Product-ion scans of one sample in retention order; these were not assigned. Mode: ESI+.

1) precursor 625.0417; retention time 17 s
Tall (> 20 %): 622.0289
Medium (5–20 %): 540.0068 623.0315
Short (≤ 5 %): 289.9457 331.9559 351.9608 393.9713 413.9775 415.9749 455.9901 475.9951 477.9890 541.0099 558.0165

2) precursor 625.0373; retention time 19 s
Tall (> 20 %): 622.0286
Medium (5–20 %): 540.0062 623.0314
Short (≤ 5 %): 289.9435 331.9532 393.9706 413.9789 415.9729 455.9881 475.9955 477.9904 541.0096 558.0175

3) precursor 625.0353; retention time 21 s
Tall (> 20 %): 622.0292
Medium (5–20 %): 477.9894 540.0064 623.0314
Short (≤ 5 %): 331.9549 351.9611 393.9723 413.9799 415.9734 455.9882 475.9944 541.0073 558.0170

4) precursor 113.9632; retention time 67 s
Tall (> 20 %): 84.9594 113.9626

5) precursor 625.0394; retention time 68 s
Tall (> 20 %): 622.0286
Medium (5–20 %): 540.0065 623.0321
Short (≤ 5 %): 331.9540 351.9603 393.9702 413.9774 415.9724 455.9871 475.9951 477.9897 541.0063 558.0162

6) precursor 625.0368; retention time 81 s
Tall (> 20 %): 622.0288
Medium (5–20 %): 540.0061 623.0325
Short (≤ 5 %): 331.9546 393.9711 413.9782 415.9722 455.9872 475.9950 477.9898 541.0060 558.0167

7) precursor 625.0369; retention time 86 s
Tall (> 20 %): 622.0286
Medium (5–20 %): 540.0062 623.0323
Short (≤ 5 %): 331.9552 351.9599 393.9702 413.9753 415.9730 455.9869 475.9946 477.9896 541.0098 558.0176

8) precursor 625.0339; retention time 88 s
Tall (> 20 %): 622.0289
Medium (5–20 %): 540.0065 623.0316
Short (≤ 5 %): 331.9529 351.9625 393.9698 413.9771 415.9719 455.9883 475.9937 477.9892 541.0109 558.0165

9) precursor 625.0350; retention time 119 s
Tall (> 20 %): 622.0286
Medium (5–20 %): 540.0062 623.0320
Short (≤ 5 %): 331.9552 393.9713 413.9765 415.9736 455.9872 475.9926 477.9886 541.0110 558.0164

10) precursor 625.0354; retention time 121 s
Tall (> 20 %): 622.0289
Medium (5–20 %): 540.0067 623.0320
Short (≤ 5 %): 331.9555 351.9596 393.9718 413.9771 415.9723 455.9886 475.9942 477.9905 541.0099 558.0174

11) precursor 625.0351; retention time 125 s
Tall (> 20 %): 622.0290
Medium (5–20 %): 540.0070 623.0320
Short (≤ 5 %): 331.9551 351.9600 393.9723 413.9782 415.9750 455.9878 475.9929 477.9893 541.0101 558.0176

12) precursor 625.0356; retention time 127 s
Tall (> 20 %): 622.0284
Medium (5–20 %): 540.0058 623.0305
Short (≤ 5 %): 331.9550 351.9605 393.9715 413.9768 415.9706 455.9877 475.9921 477.9892 541.0070 558.0175

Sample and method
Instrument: maXis
Run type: blank
Study: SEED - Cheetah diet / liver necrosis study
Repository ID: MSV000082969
